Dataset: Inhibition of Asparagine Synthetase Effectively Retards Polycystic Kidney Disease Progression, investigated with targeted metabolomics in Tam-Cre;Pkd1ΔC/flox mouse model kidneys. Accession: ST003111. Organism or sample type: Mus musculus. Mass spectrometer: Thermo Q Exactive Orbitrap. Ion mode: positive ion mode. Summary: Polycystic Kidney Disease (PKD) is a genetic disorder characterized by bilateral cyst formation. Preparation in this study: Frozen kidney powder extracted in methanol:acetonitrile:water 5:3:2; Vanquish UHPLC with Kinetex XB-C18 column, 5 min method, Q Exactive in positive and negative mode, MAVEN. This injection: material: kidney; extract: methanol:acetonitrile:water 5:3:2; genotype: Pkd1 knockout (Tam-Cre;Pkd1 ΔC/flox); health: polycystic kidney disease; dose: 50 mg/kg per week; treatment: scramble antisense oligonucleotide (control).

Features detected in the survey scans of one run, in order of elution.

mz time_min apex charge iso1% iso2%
197.101 0.63 2.4e5 - - -
970.722 0.63 2.2e5 - - -
709.306 0.63 2.2e5 - - -
727.326 0.63 2.1e5 2 100 -
962.735 0.63 2.0e5 - - -
868.740 0.63 1.9e5 - - -
108.949 0.63 1.8e5 - - -
879.275 0.63 1.6e5 2 154 -
956.747 0.63 1.5e5 - - -
66.538 0.63 1.5e5 - - -
811.287 0.63 1.5e5 - - -
606.823 0.63 1.4e5 - - -
837.294 0.63 1.4e5 2 152 -
659.339 0.63 1.3e5 2 130 -
936.728 0.63 1.2e5 - - -
79.871 0.63 1.0e5 - - -
614.811 0.64 1.6e6 1 12 -
260.897 0.64 1.4e6 - - -
342.861 0.64 1.2e6 - - -
124.923 0.64 1.1e6 - - -
766.759 0.64 8.5e5 1 26 28
494.810 0.64 7.1e5 - - -
698.772 0.64 7.0e5 - - -
562.797 0.64 6.5e5 - - -
834.747 0.64 6.4e5 1 34 38
630.785 0.64 6.4e5 - - -
276.871 0.64 6.2e5 - - -
265.112 0.64 5.4e5 - - -
426.822 0.64 4.7e5 - - -
206.886 0.64 4.4e5 - - -
192.910 0.64 4.2e5 - - -
724.779 0.64 4.1e5 1 74 -
690.785 0.64 3.9e5 - - -
758.772 0.64 3.6e5 1 57 -
344.859 0.64 3.5e5 - - -
826.760 0.64 3.4e5 - - -
84.911 0.64 3.1e5 - - -
861.753 0.64 3.0e5 - - -
290.847 0.64 2.9e5 - - -
782.733 0.64 2.7e5 - - -
850.721 0.64 2.7e5 - - -
800.753 0.64 2.6e5 - - -
714.746 0.64 2.5e5 - - -
918.708 0.64 1.9e5 - - -
700.770 0.64 1.9e5 - - -
564.795 0.64 1.8e5 - - -
656.791 0.64 1.6e5 - - -
235.057 0.64 1.5e5 - - -
106.086 0.64 1.2e6 - - -
247.165 0.64 7.1e5 - - -
172.094 0.64 4.5e5 - - -
144.063 0.64 2.3e5 - - -
381.167 0.64 1.2e5 - - -
120.003 0.65 1.2e6 - - -
185.990 0.65 1.1e6 - - -
228.037 0.65 8.8e5 - - -
201.934 0.65 8.0e5 - - -
150.113 0.65 7.6e5 - - -
201.964 0.65 7.2e5 - - -
219.026 0.65 6.8e5 - - -
179.982 0.65 5.0e5 - - -
122.081 0.65 4.5e5 - - -
120.966 0.65 1.9e5 - - -
411.114 0.65 1.3e5 - - -
203.053 0.65 1.4e6 - - -
254.019 0.65 1.4e6 - - -
185.032 0.65 9.8e5 - - -
421.111 0.65 6.9e5 - - -
389.132 0.65 5.3e5 - - -
295.000 0.65 4.3e5 - - -
262.139 0.65 4.3e5 - - -
511.097 0.65 3.4e5 - - -
219.134 0.65 3.1e5 - - -
195.003 0.65 2.1e5 - - -
399.144 0.65 1.5e5 - - -
331.070 0.66 1.6e6 - - -
221.018 0.66 1.5e6 - - -
203.150 0.66 1.4e6 - - -
106.050 0.66 1.4e6 - - -
655.137 0.66 1.3e6 - - -
662.210 0.66 1.3e6 - - -
552.103 0.66 1.3e6 - - -
201.054 0.66 1.0e6 - - -
273.018 0.66 9.6e5 - - -
399.129 0.66 8.2e5 - - -
420.015 0.66 7.8e5 - - -
116.034 0.66 7.1e5 - - -
568.078 0.66 6.9e5 - - -
133.061 0.66 5.8e5 - - -
289.023 0.66 5.5e5 - - -
163.110 0.66 5.4e5 - - -
546.126 0.66 5.0e5 - - -
421.081 0.66 4.6e5 - - -
489.115 0.66 4.6e5 - - -
488.074 0.66 4.3e5 - - -
435.989 0.66 4.2e5 - - -
165.976 0.66 3.9e5 - - -
103.039 0.66 3.0e5 - - -
310.057 0.66 2.5e5 - - -
115.087 0.66 2.4e5 - - -
220.968 0.66 2.2e5 - - -
323.145 0.66 1.9e5 - - -
375.189 0.66 1.6e6 - - -
84.045 0.66 1.5e6 - - -
633.154 0.66 1.4e6 - - -
202.078 0.66 1.3e6 - - -
508.139 0.66 1.2e6 - - -
205.068 0.66 1.2e6 - - -
273.075 0.66 1.1e6 - - -
259.108 0.66 1.1e6 - - -
214.051 0.66 1.1e6 - - -
215.070 0.66 7.7e5 - - -
176.103 0.66 7.5e5 - - -
427.096 0.66 7.2e5 - - -
414.007 0.66 7.2e5 - - -
88.039 0.66 6.9e5 - - -
198.053 0.66 6.6e5 - - -
376.051 0.66 6.3e5 - - -
400.029 0.66 6.0e5 - - -
253.032 0.66 5.6e5 - - -
517.071 0.66 4.8e5 - - -
501.066 0.66 4.8e5 - - -
309.088 0.66 4.6e5 - - -
267.041 0.66 3.9e5 - - -
157.061 0.66 3.4e5 - - -
482.198 0.66 3.2e5 - - -
320.145 0.66 2.5e5 - - -
244.094 0.66 2.4e5 - - -
311.102 0.66 2.1e5 - - -
86.060 0.66 1.1e5 - - -
173.021 0.66 8.2e5 - - -
242.562 0.66 6.9e5 - - -
288.075 0.66 4.4e5 - - -
284.080 0.66 4.3e5 - - -
378.069 0.66 2.7e5 - - -
237.181 0.66 2.2e5 - - -
302.135 0.66 2.1e5 - - -
297.082 0.66 2.1e5 - - -
101.096 0.66 1.5e5 - - -
389.180 0.67 6.3e5 - - -
205.082 0.67 3.1e5 - - -
326.108 0.67 2.9e5 - - -
133.074 0.67 2.7e5 - - -
129.066 0.67 2.3e5 - - -
236.163 0.67 1.8e5 - - -
789.131 0.67 8.7e5 - - -
212.043 0.67 5.5e5 - - -
113.000 0.67 5.2e5 - - -
121.065 0.67 4.0e5 - - -
80.050 0.67 3.6e5 - - -
370.052 0.68 1.4e6 - - -
159.051 0.68 1.4e6 - - -
542.068 0.68 1.2e6 - - -
138.055 0.68 8.5e5 - - -
73.791 0.68 5.9e5 - - -
386.026 0.68 4.7e5 - - -
186.054 0.68 3.7e5 - - -
121.072 0.68 1.5e6 - - -
695.134 0.68 1.1e6 - - -
321.202 0.68 8.4e5 - - -
605.173 0.68 4.9e5 - - -
355.110 0.68 3.5e5 - - -
141.066 0.68 3.1e5 - - -
635.141 0.68 2.5e5 - - -
97.028 0.68 2.0e5 - - -
136.060 0.68 1.8e5 - - -
152.071 0.68 1.7e5 - - -
128.071 0.68 1.1e5 - - -
260.149 0.69 1.6e6 - - -
269.088 0.69 1.6e6 - - -
153.041 0.69 1.5e6 - - -
72.081 0.69 1.4e6 - - -
259.129 0.69 1.4e6 - - -
147.044 0.69 1.3e6 - - -
290.160 0.69 1.3e6 - - -
304.150 0.69 1.3e6 - - -
241.155 0.69 1.3e6 - - -
349.117 0.69 1.2e6 - - -
277.103 0.69 1.1e6 - - -
261.144 0.69 1.1e6 - - -
202.180 0.69 1.1e6 - - -
325.043 0.69 1.1e6 - - -
189.123 0.69 1.1e6 - - -
251.070 0.69 1.1e6 - - -
298.097 0.69 1.1e6 - - -
284.099 0.69 1.0e6 - - -
349.067 0.69 1.0e6 - - -
433.106 0.69 1.0e6 - - -
145.050 0.69 9.6e5 - - -
297.144 0.69 9.6e5 - - -
276.144 0.69 9.4e5 - - -
130.086 0.69 9.1e5 - - -
233.113 0.69 9.0e5 - - -
112.112 0.69 8.7e5 - - -
152.057 0.69 8.6e5 - - -
346.047 0.69 8.4e5 - - -
314.091 0.69 8.2e5 - - -
136.062 0.69 8.1e5 - - -
320.091 0.69 7.6e5 - - -
113.035 0.69 7.6e5 - - -
